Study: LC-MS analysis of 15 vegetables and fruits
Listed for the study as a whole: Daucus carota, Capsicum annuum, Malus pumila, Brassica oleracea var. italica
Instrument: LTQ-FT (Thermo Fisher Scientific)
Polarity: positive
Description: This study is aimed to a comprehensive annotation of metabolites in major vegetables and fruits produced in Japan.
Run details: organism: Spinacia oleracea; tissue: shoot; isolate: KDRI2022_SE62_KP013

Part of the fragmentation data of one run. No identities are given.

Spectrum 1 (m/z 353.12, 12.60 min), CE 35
m/z 133.78(5) | 176.97(100) | 191.02(14) | 199.99(4) | 231.02(4) | 232.04(17) | 235.11(13) | 236.05(8) | 293.01(6) | 335.24(9)

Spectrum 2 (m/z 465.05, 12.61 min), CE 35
m/z 294.02(11) | 335.97(100) | 447.04(19)

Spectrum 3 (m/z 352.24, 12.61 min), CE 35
m/z 199.04(18) | 222.92(4) | 230.98(100) | 235.03(5) | 306.17(3)

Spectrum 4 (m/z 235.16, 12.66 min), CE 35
m/z 117.90(100) | 131.95(6)

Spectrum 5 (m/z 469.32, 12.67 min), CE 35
m/z 235.06(22) | 351.94(100)

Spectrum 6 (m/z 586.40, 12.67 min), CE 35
m/z 235.15(8) | 351.87(14) | 468.94(100)

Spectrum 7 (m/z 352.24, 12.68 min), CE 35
m/z 231.04(11) | 235.00(100)

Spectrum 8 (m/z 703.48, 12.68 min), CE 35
m/z 428.21(76) | 572.70(21) | 586.00(100)

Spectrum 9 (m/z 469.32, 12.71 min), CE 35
m/z 235.08(24) | 351.84(100)

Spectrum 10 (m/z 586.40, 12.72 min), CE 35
m/z 235.01(7) | 352.02(33) | 469.05(100)

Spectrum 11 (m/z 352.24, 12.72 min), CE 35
m/z 231.05(6) | 235.01(100)

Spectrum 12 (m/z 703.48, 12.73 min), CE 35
m/z 255.08(18) | 585.90(98) | 613.32(18) | 643.29(35) | 685.56(100)

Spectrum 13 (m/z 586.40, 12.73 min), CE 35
m/z 339.08(17) | 365.95(7) | 390.67(5) | 425.06(5) | 451.34(7) | 456.29(30) | 469.30(100) | 470.23(33) | 483.90(8) | 486.08(15) | 488.85(23) | 525.00(12) | 527.65(11) | 554.57(13) | 569.46(10)

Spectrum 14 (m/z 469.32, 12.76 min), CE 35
m/z 235.10(31) | 254.88(11) | 339.92(6) | 351.36(20) | 352.05(100) | 408.85(3) | 452.11(5)

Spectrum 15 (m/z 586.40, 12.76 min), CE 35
m/z 235.13(6) | 352.07(19) | 469.05(100)

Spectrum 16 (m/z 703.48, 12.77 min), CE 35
m/z 272.92(9) | 419.37(7) | 480.96(36) | 526.84(8) | 567.75(9) | 585.83(100) | 610.28(6) | 623.11(10) | 641.40(11) | 642.41(16) | 643.15(22) | 659.33(5) | 687.17(5)

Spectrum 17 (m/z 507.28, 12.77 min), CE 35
m/z 273.08(47) | 389.84(100)

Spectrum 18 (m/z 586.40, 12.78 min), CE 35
m/z 225.65(6) | 236.08(17) | 303.03(6) | 307.40(10) | 308.99(11) | 335.44(8) | 352.94(29) | 366.28(23) | 377.02(16) | 402.55(20) | 407.17(16) | 410.66(26) | 411.34(6) | 441.12(7) | 445.20(16) | 451.03(22) | 468.72(9) | 469.97(100) | 485.99(6) | 526.85(9) | 543.10(6) | 551.31(5) | 569.07(11) | 570.35(46) | 571.53(5)

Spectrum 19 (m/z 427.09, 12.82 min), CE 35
m/z 298.05(100)

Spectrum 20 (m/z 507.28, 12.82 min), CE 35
m/z 155.99(3) | 252.96(7) | 273.05(70) | 378.12(5) | 389.14(8) | 389.89(100) | 489.13(5)

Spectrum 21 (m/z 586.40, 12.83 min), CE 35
m/z 185.81(23) | 204.21(54) | 225.99(6) | 302.93(20) | 352.12(34) | 352.92(25) | 362.82(5) | 366.02(12) | 369.17(36) | 372.22(30) | 373.46(16) | 377.25(32) | 390.99(7) | 395.17(10) | 410.90(44) | 424.94(22) | 451.16(20) | 454.14(10) | 469.29(49) | 470.23(100) | 484.18(15) | 486.38(11) | 488.91(34) | 500.20(16) | 525.57(33) | 551.30(15) | 552.56(13) | 569.28(18) | 570.01(24)

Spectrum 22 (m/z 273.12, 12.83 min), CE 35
m/z 155.89(100)

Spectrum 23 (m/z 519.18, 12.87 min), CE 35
m/z 176.92(100) | 337.18(5) | 338.26(6) | 372.27(7) | 383.86(5) | 404.89(7) | 440.71(4) | 465.01(4) | 500.14(4) | 501.08(12) | 502.49(6)

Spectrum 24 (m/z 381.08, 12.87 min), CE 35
m/z 176.88(4) | 200.87(100) | 205.01(14) | 219.06(75) | 253.01(15) | 290.74(8) | 345.25(6) | 362.06(3) | 363.30(21)

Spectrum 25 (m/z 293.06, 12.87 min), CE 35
m/z 83.95(5) | 84.91(4) | 117.95(14) | 128.88(21) | 129.88(5) | 147.02(32) | 163.97(10) | 185.11(3) | 216.89(6) | 244.22(5) | 257.44(13) | 258.11(100) | 261.24(5) | 274.12(56) | 275.12(35) | 278.32(3)

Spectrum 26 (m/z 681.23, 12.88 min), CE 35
m/z 253.02(4) | 275.15(3) | 279.08(5) | 303.06(9) | 306.80(6) | 324.79(38) | 339.11(37) | 342.78(29) | 366.99(3) | 397.58(3) | 403.04(6) | 428.96(8) | 450.68(3) | 466.94(27) | 486.95(4) | 503.64(8) | 504.39(7) | 505.04(17) | 518.89(100) | 543.14(5) | 545.18(12) | 564.48(3) | 591.05(5) | 637.89(6)

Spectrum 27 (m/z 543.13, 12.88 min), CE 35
m/z 381.03(100)

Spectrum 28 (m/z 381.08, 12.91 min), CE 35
m/z 200.88(100) | 203.91(9) | 219.05(69) | 273.01(3) | 308.15(4)

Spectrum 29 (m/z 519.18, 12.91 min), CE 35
m/z 176.92(100)

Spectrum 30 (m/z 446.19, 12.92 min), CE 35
m/z 126.95(7) | 144.95(9) | 162.97(17) | 243.88(3) | 245.07(6) | 246.27(4) | 258.12(4) | 259.02(6) | 265.85(62) | 271.03(5) | 276.82(8) | 283.97(100) | 288.95(21) | 317.20(5) | 324.92(59) | 331.39(8) | 342.97(7) | 385.92(5) | 402.45(4) | 428.38(24) | 429.24(4)

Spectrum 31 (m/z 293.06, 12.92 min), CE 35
m/z 83.81(4) | 117.92(39) | 118.98(4) | 129.00(43) | 129.97(17) | 146.94(61) | 148.08(5) | 158.82(3) | 163.95(22) | 229.10(4) | 242.69(4) | 244.21(4) | 247.13(5) | 257.39(10) | 258.11(82) | 274.09(100) | 275.13(42)

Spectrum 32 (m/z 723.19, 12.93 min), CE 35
m/z 298.03(34) | 365.94(12) | 380.27(14) | 381.16(98) | 441.06(100) | 480.40(54) | 500.98(33) | 520.13(30) | 543.13(70) | 560.05(50) | 632.71(26) | 660.35(49) | 662.80(33) | 679.56(10) | 704.27(27) | 705.21(69)

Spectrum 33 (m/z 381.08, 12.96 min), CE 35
m/z 200.93(58) | 219.02(100)

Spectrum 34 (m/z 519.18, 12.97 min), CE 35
m/z 176.91(100)

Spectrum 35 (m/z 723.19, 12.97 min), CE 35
m/z 219.22(32) | 275.97(8) | 396.87(12) | 441.04(100) | 457.06(12) | 501.03(9) | 521.37(3) | 560.01(9) | 704.37(12) | 723.29(12)

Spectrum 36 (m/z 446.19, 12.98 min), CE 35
m/z 126.87(6) | 145.00(7) | 158.90(5) | 244.29(8) | 258.96(17) | 265.99(70) | 270.72(11) | 277.16(6) | 283.93(100) | 289.08(32) | 312.89(7) | 324.94(73) | 343.12(14) | 344.83(11) | 397.04(18) | 412.39(5) | 428.25(75) | 429.41(5) | 430.15(12)

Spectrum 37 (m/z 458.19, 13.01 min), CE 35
m/z 341.26(100) | 372.13(21) | 440.49(23)

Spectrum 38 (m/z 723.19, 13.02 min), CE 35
m/z 204.10(6) | 260.93(23) | 380.55(9) | 381.23(55) | 441.01(100) | 464.16(20) | 501.57(15) | 526.13(7) | 561.10(14) | 590.23(36) | 602.78(18) | 704.38(20) | 705.14(21)

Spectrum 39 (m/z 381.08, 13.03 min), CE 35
m/z 110.89(3) | 200.98(66) | 201.94(87) | 218.97(100) | 219.92(75) | 309.15(8)

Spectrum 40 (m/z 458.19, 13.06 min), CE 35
m/z 295.55(100) | 339.01(34) | 440.30(30) | 441.36(59) | 442.93(99)
